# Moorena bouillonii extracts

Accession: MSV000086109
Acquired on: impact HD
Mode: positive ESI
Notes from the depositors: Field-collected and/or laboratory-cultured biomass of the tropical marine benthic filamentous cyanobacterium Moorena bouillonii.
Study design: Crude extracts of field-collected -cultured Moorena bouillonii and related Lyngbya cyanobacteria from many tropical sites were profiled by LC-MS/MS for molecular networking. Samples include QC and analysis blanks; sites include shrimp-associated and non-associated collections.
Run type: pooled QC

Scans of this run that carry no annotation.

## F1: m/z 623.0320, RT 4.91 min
(125.966 355)
(269.925 382)
(289.932 593)
(290.916 394)
(331.944 1029)
(351.951 831)
(393.964 1956)
(413.972 1087)
(415.967 1242)
(455.983 1690)
(457.980 564)
(475.990 2023)
(477.986 2974)
(540.004 8362)
(541.007 959)
(558.016 2933)
(559.020 395)
(623.032 10000)

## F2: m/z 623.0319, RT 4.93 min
(125.966 407)
(269.924 394)
(289.932 498)
(329.949 398)
(331.944 964)
(351.951 737)
(353.947 410)
(393.964 2033)
(413.970 1211)
(415.966 997)
(455.983 1570)
(457.979 572)
(475.990 1759)
(477.985 3459)
(540.003 8326)
(541.006 1005)
(558.015 2819)
(559.017 381)
(623.032 10000)

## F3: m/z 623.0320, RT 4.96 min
(269.924 410)
(289.931 747)
(290.916 436)
(291.928 392)
(331.944 1297)
(333.939 374)
(351.952 874)
(353.948 449)
(393.964 2230)
(395.962 433)
(413.971 1402)
(415.967 1220)
(455.984 1971)
(457.980 684)
(475.990 2284)
(477.986 3590)
(478.983 404)
(540.004 9683)
(541.007 1089)
(558.015 3007)
(623.032 10000)

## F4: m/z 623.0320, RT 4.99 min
(269.924 455)
(287.936 351)
(289.930 651)
(290.916 385)
(291.927 365)
(331.945 976)
(351.952 629)
(353.948 414)
(373.957 366)
(393.964 1900)
(395.960 370)
(413.971 1247)
(415.966 1106)
(455.983 1667)
(457.980 505)
(475.990 1894)
(477.986 3388)
(478.987 390)
(540.004 8610)
(541.009 902)
(558.015 2795)
(623.032 10000)

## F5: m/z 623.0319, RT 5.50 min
(269.924 428)
(287.935 489)
(289.932 667)
(290.915 401)
(291.927 392)
(329.947 371)
(331.945 930)
(351.952 789)
(353.946 439)
(393.964 2051)
(395.960 358)
(413.972 1345)
(415.967 1364)
(455.983 1616)
(457.980 565)
(475.990 2027)
(477.986 3071)
(478.985 363)
(540.004 8328)
(541.007 995)
(558.015 2993)
(623.032 10000)

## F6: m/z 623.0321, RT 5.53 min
(269.923 469)
(287.936 388)
(289.931 535)
(290.916 473)
(331.945 1030)
(351.951 763)
(353.947 451)
(373.958 382)
(393.964 2032)
(395.959 389)
(413.971 1211)
(415.967 1188)
(455.984 1733)
(457.979 544)
(475.990 2020)
(477.985 3395)
(478.985 402)
(540.004 9092)
(541.008 865)
(558.015 2935)
(623.032 10000)

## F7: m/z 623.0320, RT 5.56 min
(125.965 351)
(269.925 455)
(287.936 473)
(289.932 747)
(291.927 394)
(311.937 414)
(329.950 370)
(331.944 1092)
(333.941 377)
(351.952 955)
(353.948 436)
(373.956 409)
(393.963 2201)
(395.960 368)
(413.971 1356)
(415.966 1256)
(455.984 1871)
(457.980 596)
(475.990 2169)
(477.986 3477)
(540.004 8831)
(541.008 1008)
(558.015 3114)
(623.031 10000)

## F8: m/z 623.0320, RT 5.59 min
(289.932 694)
(290.916 420)
(291.926 349)
(329.951 349)
(331.945 999)
(333.940 427)
(351.952 779)
(353.947 446)
(373.958 351)
(393.964 2088)
(395.960 392)
(413.971 1322)
(415.967 1256)
(455.983 1719)
(457.979 569)
(475.990 1959)
(477.986 3332)
(478.984 352)
(540.004 8624)
(541.008 930)
(558.017 2734)
(623.032 10000)

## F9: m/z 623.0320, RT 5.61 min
(269.925 405)
(287.937 380)
(289.932 547)
(290.916 450)
(331.945 1107)
(333.941 418)
(351.952 828)
(353.948 379)
(373.956 378)
(393.965 1970)
(413.972 1507)
(415.968 1013)
(455.984 1816)
(457.979 542)
(475.991 1947)
(477.986 3092)
(478.983 372)
(540.004 8713)
(541.007 947)
(558.015 2898)
(623.032 10000)

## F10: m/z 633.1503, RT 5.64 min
(223.042 599)
(224.049 401)
(268.985 473)
(284.998 563)
(299.046 551)
(301.051 929)
(355.063 551)
(357.054 1240)
(358.057 575)
(359.015 521)
(631.488 485)
(633.149 10000)

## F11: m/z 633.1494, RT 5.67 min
(91.027 254)
(223.047 277)
(224.051 243)
(225.041 368)
(227.027 423)
(268.983 321)
(284.999 666)
(286.996 473)
(287.992 223)
(299.057 446)
(300.051 321)
(301.050 355)
(355.060 1197)
(356.061 1292)
(357.059 1616)
(359.060 274)
(361.012 416)
(371.093 284)
(631.474 324)
(633.149 10000)

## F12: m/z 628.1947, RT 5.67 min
(149.019 663)
(167.034 784)
(207.012 718)
(223.047 7285)
(224.050 1553)
(225.027 2520)
(226.027 967)
(266.987 475)
(281.038 989)
(284.998 4104)
(285.998 1105)
(297.071 1061)
(299.049 5991)
(300.049 1204)
(301.045 619)
(303.007 459)
(341.011 447)
(355.063 10000)
(356.062 3718)
(357.059 2386)
(359.020 2194)
(360.024 1752)
(361.018 856)
(371.090 1603)
(372.098 1099)
(373.081 751)
(429.081 2072)
(625.040 1901)

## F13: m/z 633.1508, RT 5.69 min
(181.060 170)
(223.051 426)
(224.047 228)
(225.029 285)
(225.048 336)
(281.042 189)
(285.001 515)
(286.003 202)
(286.994 628)
(287.994 179)
(299.062 170)
(300.052 329)
(301.053 221)
(302.048 193)
(329.237 212)
(355.062 720)
(356.065 575)
(357.061 1180)
(358.063 255)
(359.020 290)
(360.022 313)
(361.025 324)
(631.496 196)
(633.149 10000)

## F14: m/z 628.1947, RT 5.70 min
(73.014 646)
(149.023 798)
(167.033 908)
(223.048 6113)
(224.051 660)
(225.028 2261)
(226.029 623)
(266.987 1403)
(268.963 637)
(281.039 1600)
(284.998 3630)
(285.999 1238)
(286.995 614)
(297.064 710)
(299.053 3811)
(300.052 1169)
(301.052 665)
(341.009 867)
(355.062 10000)
(356.064 2908)
(357.061 1514)
(358.059 701)
(359.023 1953)
(361.022 683)
(371.094 1953)
(372.096 807)
(429.082 858)
(625.034 2517)

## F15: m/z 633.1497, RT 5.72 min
(107.939 184)
(168.034 277)
(223.046 759)
(225.045 426)
(226.029 240)
(227.025 314)
(266.986 181)
(282.043 266)
(284.998 237)
(286.995 352)
(299.051 442)
(300.049 389)
(301.050 671)
(355.062 647)
(356.064 645)
(357.058 1094)
(358.064 341)
(359.019 432)
(361.014 202)
(373.103 189)
(374.097 344)
(633.150 10000)

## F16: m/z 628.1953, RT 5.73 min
(149.023 541)
(223.048 5410)
(224.046 638)
(225.028 1373)
(239.079 557)
(266.984 1049)
(267.986 557)
(281.036 849)
(282.039 627)
(284.998 4539)
(286.003 757)
(286.998 573)
(297.077 460)
(299.053 3542)
(300.053 1384)
(301.045 481)
(341.010 990)
(355.063 10000)
(356.060 2250)
(357.062 1925)
(359.020 2103)
(360.020 1346)
(371.092 1887)
(372.095 892)
(429.081 1266)
(431.085 590)
(625.038 1758)
(626.042 525)

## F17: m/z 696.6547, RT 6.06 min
(309.267 392)
(311.284 10000)
(312.286 3574)
(313.291 486)
(696.651 3403)

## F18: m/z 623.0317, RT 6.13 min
(269.924 393)
(289.931 617)
(290.916 422)
(331.944 1060)
(351.952 751)
(353.949 386)
(373.957 392)
(393.964 1947)
(395.960 373)
(413.971 1321)
(415.966 1172)
(455.982 1581)
(457.979 523)
(475.990 2032)
(477.986 3094)
(478.985 386)
(540.004 8640)
(541.006 979)
(558.015 2825)
(623.032 10000)

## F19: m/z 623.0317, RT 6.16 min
(125.965 419)
(269.924 413)
(289.932 563)
(290.917 378)
(331.944 1042)
(351.952 735)
(353.948 477)
(393.964 2032)
(395.960 380)
(413.971 1365)
(415.968 1336)
(455.984 1848)
(457.979 595)
(475.990 1977)
(477.986 3406)
(540.004 8790)
(541.007 979)
(558.016 2849)
(623.032 10000)

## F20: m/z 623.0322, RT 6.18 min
(125.966 395)
(269.924 412)
(287.937 380)
(289.931 599)
(290.918 424)
(331.944 1116)
(351.952 774)
(353.947 434)
(373.957 398)
(393.964 2165)
(413.971 1342)
(415.967 1330)
(455.984 1965)
(457.981 544)
(475.990 2114)
(477.986 3494)
(478.985 359)
(540.004 9044)
(541.007 1009)
(558.015 2878)
(623.031 10000)

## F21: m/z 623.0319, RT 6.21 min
(125.965 380)
(269.925 406)
(289.931 597)
(290.917 350)
(331.944 1228)
(351.951 861)
(353.948 412)
(373.958 401)
(393.964 2044)
(395.960 406)
(413.971 1292)
(415.967 1332)
(455.984 1744)
(457.979 627)
(475.990 2034)
(477.986 3444)
(540.004 8693)
(541.006 1034)
(558.016 3028)
(623.031 10000)

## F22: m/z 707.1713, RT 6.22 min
(209.056 296)
(223.046 709)
(225.027 335)
(226.041 317)
(284.998 721)
(286.993 322)
(297.070 369)
(300.048 348)
(301.051 413)
(355.061 648)
(356.075 369)
(357.056 387)
(361.018 465)
(375.078 296)
(430.085 326)
(431.076 369)
(707.172 10000)

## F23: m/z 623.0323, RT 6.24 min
(269.924 399)
(287.935 375)
(289.931 603)
(291.928 390)
(331.944 979)
(351.952 693)
(373.957 375)
(393.964 1937)
(413.971 1164)
(415.966 1250)
(455.983 1709)
(457.980 616)
(475.990 1823)
(477.985 3115)
(540.004 8627)
(541.009 981)
(558.015 2986)
(623.032 10000)

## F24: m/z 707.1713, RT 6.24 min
(73.012 261)
(91.025 216)
(149.022 303)
(223.047 280)
(224.050 320)
(225.031 236)
(226.025 238)
(266.989 218)
(284.800 243)
(286.998 467)
(297.066 263)
(299.056 620)
(300.055 283)
(301.053 345)
(302.049 251)
(341.008 191)
(355.060 1069)
(356.066 685)
(357.061 1399)
(358.062 486)
(359.021 551)
(360.022 390)
(361.021 434)
(362.018 246)
(373.097 362)
(431.076 410)
(432.086 275)
(707.171 10000)

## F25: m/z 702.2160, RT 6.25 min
(149.023 674)
(167.034 693)
(223.048 3591)
(224.047 1086)
(225.028 1296)
(239.083 501)
(266.985 825)
(281.039 1500)
(284.998 2194)
(297.069 1282)
(299.051 3486)
(300.051 1237)
(301.051 663)
(341.012 728)
(355.061 10000)
(356.061 3320)
(357.059 2205)
(358.060 792)
(359.022 3486)
(360.022 1342)
(361.018 679)
(371.091 1768)
(372.094 984)
(373.081 524)
(429.082 2179)
(430.086 720)
(431.078 1029)
(445.113 814)

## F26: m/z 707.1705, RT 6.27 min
(167.033 265)
(223.047 309)
(224.049 244)
(225.044 429)
(226.025 207)
(227.022 201)
(281.036 215)
(282.041 162)
(283.041 224)
(284.998 461)
(286.996 342)
(299.047 457)
(300.053 358)
(301.047 588)
(355.063 897)
(356.063 669)
(357.061 990)
(358.059 210)
(359.019 484)
(360.022 470)
(361.018 754)
(371.097 201)
(372.095 235)
(373.092 565)
(429.080 318)
(431.082 418)
(447.104 199)
(707.171 10000)

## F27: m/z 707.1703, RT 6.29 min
(147.041 227)
(167.032 287)
(223.048 598)
(224.047 449)
(225.045 540)
(226.042 267)
(227.024 278)
(284.998 242)
(286.000 474)
(286.997 360)
(297.073 434)
(299.052 471)
(300.054 418)
(301.052 376)
(343.005 489)
(355.062 798)
(356.062 861)
(357.060 1586)
(358.061 654)
(359.018 403)
(360.022 476)
(361.021 818)
(362.018 309)
(371.096 205)
(372.093 251)
(373.087 294)
(431.085 403)
(707.169 10000)

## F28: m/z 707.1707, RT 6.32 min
(223.046 693)
(224.051 524)
(225.028 481)
(284.990 354)
(286.001 344)
(286.995 410)
(299.052 656)
(300.049 543)
(311.278 462)
(355.063 665)
(356.064 963)
(357.063 1934)
(358.062 344)
(359.014 528)
(360.015 613)
(373.090 392)
(430.084 321)
(431.089 410)
(447.106 330)
(707.170 10000)

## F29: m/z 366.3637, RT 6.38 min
(109.074 508)
(123.017 598)
(184.115 522)
(284.283 10000)
(285.289 1873)
(366.368 1357)

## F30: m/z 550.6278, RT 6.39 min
(181.066 567)
(355.063 559)
(494.000 543)
(548.514 732)
(550.626 10000)

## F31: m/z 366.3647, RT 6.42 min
(184.113 529)
(284.283 10000)
(285.288 1219)
(366.365 2454)

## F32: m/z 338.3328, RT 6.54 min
(69.035 2344)
(83.018 2305)
(83.055 8613)
(84.056 2383)
(88.044 3418)
(93.039 3379)
(95.055 5098)
(97.035 4395)
(97.071 7324)
(100.046 2617)
(107.057 3301)
(109.073 3945)
(111.054 3887)
(111.089 2344)
(114.063 4082)
(121.075 5254)
(125.070 1973)
(133.075 1992)
(135.092 4531)
(149.110 4824)
(153.107 1758)
(163.128 2832)
(177.142 2168)
(256.250 10000)
(257.258 2168)
(296.330 1699)
(321.307 3242)
(338.335 5879)

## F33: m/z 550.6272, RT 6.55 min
(184.870 561)
(197.063 797)
(235.114 404)
(381.179 446)
(548.429 507)
(548.531 428)
(550.626 10000)

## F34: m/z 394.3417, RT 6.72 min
(105.041 374)
(134.071 1322)
(149.000 972)
(150.005 370)
(184.871 389)
(322.244 379)
(394.340 10000)

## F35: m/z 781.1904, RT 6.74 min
(184.868 366)
(190.882 378)
(223.047 1113)
(224.047 551)
(268.966 350)
(281.034 366)
(284.998 498)
(299.051 671)
(300.052 530)
(301.047 764)
(341.015 350)
(343.005 366)
(355.060 1813)
(356.064 1447)
(357.060 2130)
(358.063 703)
(359.018 539)
(360.018 808)
(361.017 780)
(372.098 498)
(373.095 695)
(430.082 756)
(431.084 671)
(447.111 426)
(495.292 426)
(496.291 346)
(779.522 655)
(781.189 10000)

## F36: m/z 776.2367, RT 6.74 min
(149.021 683)
(167.036 1128)
(223.046 3110)
(224.050 775)
(225.030 1661)
(239.080 604)
(281.040 1024)
(284.998 1886)
(297.072 945)
(299.051 4680)
(300.051 1465)
(301.051 1508)
(341.006 1049)
(355.061 10000)
(356.063 3784)
(357.060 2123)
(359.020 3855)
(360.024 1558)
(361.018 1041)
(371.093 3635)
(372.093 987)
(429.082 2373)
(430.082 1074)
(431.081 837)
(445.114 708)
(446.116 712)
(772.771 978)
(773.781 1340)

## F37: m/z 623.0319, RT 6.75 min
(289.932 643)
(291.927 409)
(331.945 1105)
(351.951 751)
(353.947 400)
(393.964 2014)
(395.960 407)
(413.970 1184)
(415.967 1211)
(455.984 1770)
(457.979 536)
(475.990 1942)
(477.986 3350)
(478.985 402)
(540.004 9071)
(541.008 946)
(558.015 2795)
(623.031 10000)

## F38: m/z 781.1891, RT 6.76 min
(73.012 247)
(167.036 312)
(223.048 612)
(225.023 267)
(225.046 366)
(281.041 267)
(282.040 254)
(284.997 353)
(286.002 308)
(286.995 493)
(297.072 231)
(299.051 572)
(300.051 313)
(301.048 600)
(305.011 262)
(355.063 1937)
(356.062 659)
(357.059 1392)
(358.061 463)
(359.021 267)
(360.018 242)
(361.017 333)
(363.025 218)
(371.094 440)
(372.086 229)
(429.082 297)
(431.086 397)
(781.189 10000)

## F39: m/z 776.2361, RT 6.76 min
(149.021 703)
(167.034 992)
(223.048 2522)
(224.045 471)
(225.027 1229)
(239.079 469)
(281.040 1265)
(284.999 1697)
(297.070 933)
(299.051 3762)
(300.051 1197)
(301.047 693)
(341.011 1182)
(355.060 10000)
(356.060 3206)
(357.058 1774)
(359.021 3105)
(360.021 957)
(361.015 787)
(371.095 2485)
(372.094 839)
(373.087 858)
(429.083 1779)
(430.080 849)
(431.082 668)
(445.119 532)
(446.117 547)
(773.776 845)

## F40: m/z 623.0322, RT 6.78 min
(289.932 520)
(331.945 804)
(351.951 744)
(353.949 445)
(393.965 1646)
(395.961 381)
(413.972 1173)
(415.968 1068)
(455.983 1402)
(457.978 492)
(475.991 1858)
(477.986 3050)
(478.983 388)
(540.005 8301)
(541.007 909)
(558.015 2684)
(623.032 10000)

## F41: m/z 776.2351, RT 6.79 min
(149.020 826)
(167.033 627)
(223.047 2485)
(224.050 778)
(225.027 785)
(281.038 1405)
(284.996 2074)
(285.996 651)
(297.074 710)
(298.069 634)
(299.049 4636)
(300.050 1371)
(301.047 854)
(341.008 1013)
(355.061 10000)
(356.062 3098)
(357.056 1306)
(359.020 3381)
(360.022 1155)
(361.015 848)
(371.094 3469)
(372.091 1090)
(373.090 809)
(429.084 2168)
(430.082 1124)
(445.114 780)
(772.770 728)
(773.775 768)

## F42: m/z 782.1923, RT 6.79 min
(223.051 373)
(224.050 287)
(225.045 484)
(284.804 299)
(284.995 437)
(286.001 205)
(286.997 199)
(299.044 210)
(300.052 531)
(301.049 589)
(355.063 664)
(356.060 625)
(357.058 1383)
(358.054 409)
(359.024 528)
(359.062 238)
(361.022 664)
(362.018 205)
(371.098 216)
(372.095 213)
(373.091 459)
(429.079 218)
(430.082 429)
(431.080 337)
(432.090 326)
(495.282 199)
(779.526 362)
(782.192 10000)

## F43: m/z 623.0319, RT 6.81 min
(125.966 393)
(289.931 641)
(290.916 412)
(291.928 394)
(331.945 1068)
(351.952 731)
(373.957 392)
(393.964 2080)
(395.959 384)
(413.972 1326)
(415.967 1273)
(455.983 1763)
(457.979 524)
(475.990 2031)
(477.986 3294)
(540.004 8713)
(541.006 1026)
(558.015 2995)
(623.032 10000)

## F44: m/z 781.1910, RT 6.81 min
(73.013 381)
(167.035 660)
(223.047 970)
(224.046 484)
(225.042 649)
(226.025 290)
(281.038 354)
(282.039 304)
(284.998 373)
(285.998 401)
(286.995 558)
(299.054 1332)
(300.052 740)
(301.049 716)
(355.061 2379)
(356.060 1205)
(357.060 2277)
(358.059 627)
(359.020 798)
(360.019 729)
(361.014 732)
(371.090 384)
(373.093 309)
(375.069 318)
(429.081 373)
(430.085 315)
(431.081 608)
(781.190 10000)

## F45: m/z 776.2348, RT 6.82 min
(149.021 756)
(167.036 628)
(223.048 4675)
(224.049 854)
(225.026 1061)
(266.987 1030)
(281.041 1420)
(284.997 2876)
(285.997 743)
(297.069 1008)
(299.050 5801)
(300.052 809)
(301.045 1066)
(341.006 1172)
(355.062 10000)
(356.062 2922)
(357.061 1743)
(358.058 1207)
(359.020 4963)
(360.017 858)
(361.018 774)
(371.091 3362)
(372.095 1619)
(373.085 1132)
(429.085 2524)
(430.085 1075)
(772.777 1181)
(773.775 1469)

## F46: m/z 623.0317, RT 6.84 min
(287.936 400)
(289.932 521)
(290.917 362)
(291.928 380)
(331.944 1029)
(351.952 733)
(353.947 482)
(373.957 385)
(393.964 1922)
(395.959 377)
(413.971 1222)
(415.967 1264)
(455.983 1825)
(457.980 512)
(475.991 2084)
(477.986 3514)
(540.004 9060)
(541.007 857)
(558.015 2927)
(623.032 10000)

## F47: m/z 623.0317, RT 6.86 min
(289.931 600)
(290.915 359)
(329.950 379)
(331.944 1022)
(351.951 866)
(353.948 405)
(373.957 350)
(393.964 2047)
(413.972 1370)
(415.967 1210)
(455.983 1660)
(457.979 548)
(475.990 2043)
(477.986 2906)
(478.987 361)
(540.004 8938)
(541.006 937)
(558.016 2918)
(623.032 10000)

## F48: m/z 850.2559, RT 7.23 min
(73.014 444)
(167.033 461)
(223.047 2400)
(239.080 474)
(266.986 478)
(281.041 912)
(284.999 1526)
(285.998 436)
(297.071 609)
(299.051 3958)
(300.052 823)
(301.050 516)
(341.012 895)
(355.061 10000)
(356.061 3618)
(357.061 1671)
(358.061 431)
(359.021 3125)
(360.019 1050)
(361.019 944)
(371.094 3589)
(372.094 1316)
(373.082 594)
(429.083 2188)
(430.083 1110)
(431.084 504)
(445.114 1425)
(446.122 432)

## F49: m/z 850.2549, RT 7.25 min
(149.021 771)
(167.035 675)
(223.048 2490)
(224.047 560)
(225.028 910)
(266.985 692)
(281.039 1172)
(284.999 2070)
(285.998 459)
(297.071 1105)
(299.052 2959)
(300.053 703)
(301.049 471)
(341.008 1054)
(355.061 10000)
(356.061 3203)
(357.061 2350)
(359.021 3687)
(360.025 1076)
(361.018 699)
(371.092 3652)
(372.096 1059)
(373.091 864)
(415.029 718)
(429.086 1938)
(430.082 853)
(445.115 887)
(446.119 466)

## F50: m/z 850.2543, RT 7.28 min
(149.022 1099)
(167.034 640)
(223.048 2157)
(224.049 735)
(225.028 624)
(281.038 742)
(284.997 2092)
(297.072 1248)
(299.050 4414)
(300.051 1182)
(301.048 822)
(341.010 836)
(355.061 10000)
(356.062 4031)
(357.058 2754)
(358.060 726)
(359.019 4624)
(360.019 1126)
(361.015 784)
(371.093 3240)
(372.092 1117)
(373.081 856)
(415.028 526)
(429.084 2617)
(430.082 1602)
(431.081 542)
(445.118 1063)
(446.118 589)

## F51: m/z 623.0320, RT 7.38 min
(125.966 437)
(269.923 403)
(274.919 406)
(287.937 380)
(289.932 637)
(290.917 417)
(291.927 453)
(311.937 380)
(329.949 472)
(331.944 1277)
(351.952 822)
(353.947 573)
(373.959 376)
(393.964 2121)
(395.961 363)
(413.971 1584)
(415.967 1567)
(455.984 1901)
(457.979 731)
(475.991 2099)
(477.986 3648)
(478.986 421)
(540.004 9698)
(541.007 943)
(558.015 2925)
(559.019 363)
(623.031 10000)
